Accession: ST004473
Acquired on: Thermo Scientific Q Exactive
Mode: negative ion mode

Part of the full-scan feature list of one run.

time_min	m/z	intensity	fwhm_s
17.75	532.925	2.9e5	6
17.75	255.233	2.5e5	4
17.75	396.909	2.1e5	2
17.75	474.941	2.1e5	4
17.75	276.950	9.4e5	14
17.75	462.938	8.7e5	8
17.75	614.930	4.1e5	4
17.75	648.927	2.6e5	4
17.75	642.918	2.4e5	3
17.75	201.020	2.2e5	3
17.75	622.974	2.1e5	3
17.75	712.907	1.9e5	3
17.76	196.983	1.5e6	9
17.76	222.916	1.3e6	2
17.76	466.954	6.0e5	6
17.76	141.967	5.1e5	4
17.76	434.949	5.1e5	7
17.76	213.086	3.6e5	2
17.76	240.973	3.0e5	10
17.76	221.031	2.5e5	2
17.76	646.934	2.4e5	4
17.76	262.877	1.8e5	4
17.76	330.989	1.7e5	2
17.76	197.049	8.1e5	3
17.76	442.936	7.7e5	5
17.76	384.951	6.8e5	8
17.76	358.953	6.1e5	6
17.76	180.038	5.4e5	3
17.76	360.933	5.1e5	5
17.76	120.017	4.9e5	2
17.76	158.970	4.6e5	13
17.76	100.010	4.2e5	15
17.76	265.075	3.0e5	4
17.76	225.995	2.4e5	2
17.76	180.932	2.4e5	11
17.76	540.912	2.3e5	2
17.76	690.924	2.0e5	5
17.76	794.909	2.0e5	2
17.77	223.124	9.5e5	2
17.77	166.984	5.7e5	3
17.77	305.189	5.1e5	3
17.77	329.988	4.5e5	9
17.77	417.322	3.1e5	14
17.77	510.944	2.6e5	5
17.77	494.970	2.6e5	4
17.77	630.904	2.3e5	2
17.77	566.923	2.2e5	3
17.77	564.931	2.2e5	3
17.77	137.028	2.2e5	4
17.77	560.915	2.0e5	4
17.77	380.935	1.2e6	9
17.77	450.980	9.1e5	6
17.77	227.005	3.5e5	3
17.77	478.912	2.4e5	4
17.77	159.992	2.2e5	5
17.77	143.999	2.1e5	12
17.77	471.957	1.7e5	2
17.78	368.977	1.4e6	9
17.78	106.041	8.6e5	2
17.78	278.929	3.4e5	8
17.78	484.920	2.2e5	4
17.78	428.941	1.9e5	4
17.79	389.291	5.1e5	25
17.79	196.994	4.2e5	3
17.79	114.980	3.3e5	14
17.79	386.943	3.3e5	6
17.79	141.967	2.4e5	4
17.79	159.965	2.2e5	5
17.79	224.015	1.8e5	8
17.79	302.948	7.7e5	8
17.79	258.987	5.6e5	12
17.79	368.919	3.4e5	7
17.79	450.923	2.9e5	7
17.79	154.947	2.5e5	7
17.80	162.940	4.9e5	3
17.80	232.979	3.1e5	6
17.80	98.974	2.7e5	10
17.80	412.967	1.9e5	2
17.80	154.062	1.8e5	4
17.80	180.933	1.7e5	4
17.80	114.936	3.8e5	3
17.80	136.991	2.1e5	14
17.80	101.061	1.8e5	12
17.80	147.947	1.7e5	12
17.81	298.932	1.2e6	15
17.81	82.003	3.2e5	2
17.81	304.940	2.9e5	12
17.81	97.000	2.9e5	4
17.81	264.953	2.4e5	5
17.81	352.946	7.1e5	9
17.81	131.083	6.8e5	13
17.81	402.917	2.6e5	7
17.81	346.938	2.0e5	7
17.81	283.962	1.9e5	7
17.82	101.981	6.5e5	5
17.82	286.917	3.3e5	11
17.82	181.088	2.0e5	10
17.82	172.958	1.1e6	6
17.82	220.945	7.5e5	12
17.82	200.955	6.9e5	15
17.82	115.040	6.6e5	14
17.82	145.971	2.4e5	4
17.82	180.977	1.9e5	11
17.83	116.929	1.1e6	9
17.83	89.024	1.1e6	3
17.83	95.980	2.8e5	9
17.83	100.986	6.9e5	8
17.83	194.906	3.9e5	4
17.83	158.939	2.8e5	5
17.84	116.072	4.7e5	14
17.85	270.943	7.1e5	11
17.85	144.975	4.6e5	12
17.85	299.006	2.1e5	11
17.85	314.906	1.7e5	8
17.85	96.940	3.0e5	6
17.85	188.939	2.6e5	9
17.86	97.000	3.4e5	1
17.86	240.947	2.9e5	11
17.86	261.979	2.4e5	16
17.86	122.033	1.7e5	11
17.86	140.954	1.5e6	2
17.86	141.082	1.4e6	2
17.86	73.029	4.5e5	15
17.86	141.147	2.1e5	6
17.86	105.038	2.1e5	10
17.87	98.975	2.8e5	7
17.87	157.123	2.8e5	16
17.88	141.080	1.3e6	4
17.88	310.935	2.4e5	9
17.89	123.902	6.0e5	8
17.89	228.932	2.6e5	10
17.89	96.977	2.1e5	8
17.89	115.076	2.6e5	12
17.89	76.970	2.4e5	8
17.90	96.939	3.6e5	3
17.90	125.900	2.2e5	7
17.91	100.986	6.8e5	3
17.91	162.960	5.6e5	10
17.91	97.000	3.8e5	4
17.91	143.108	1.8e5	12
17.91	194.947	9.7e5	13
17.91	75.009	6.1e5	3
17.91	98.974	3.1e5	4
17.91	320.914	2.0e5	11
17.91	76.970	1.9e5	3
17.91	134.973	1.9e5	8
17.92	105.989	9.0e5	8
17.92	157.055	2.0e5	3
17.92	96.960	1.8e5	11
17.92	125.900	1.8e5	3
17.92	130.088	6.8e5	15
17.92	96.940	3.9e5	3
17.92	97.001	3.5e5	2
17.92	222.916	1.8e5	3
17.92	156.929	1.8e5	3
17.93	114.936	6.4e5	8
17.93	179.976	2.5e5	13
17.93	129.056	3.5e5	14
17.94	119.017	1.3e6	3
17.94	157.005	1.9e5	6
17.94	217.003	8.1e5	12
17.94	174.947	5.9e5	9
17.94	86.000	5.2e5	11
17.95	130.087	6.8e5	2
17.95	156.001	6.7e5	14
17.95	242.080	1.8e5	8
17.95	140.952	9.4e5	5
17.95	145.098	8.1e5	2
17.95	216.929	6.7e5	9
17.95	112.986	5.7e5	8
17.95	156.005	3.1e5	13
17.95	116.935	3.1e5	10
17.95	174.993	2.2e5	8
17.95	176.936	1.7e5	5
17.96	110.025	1.8e5	3
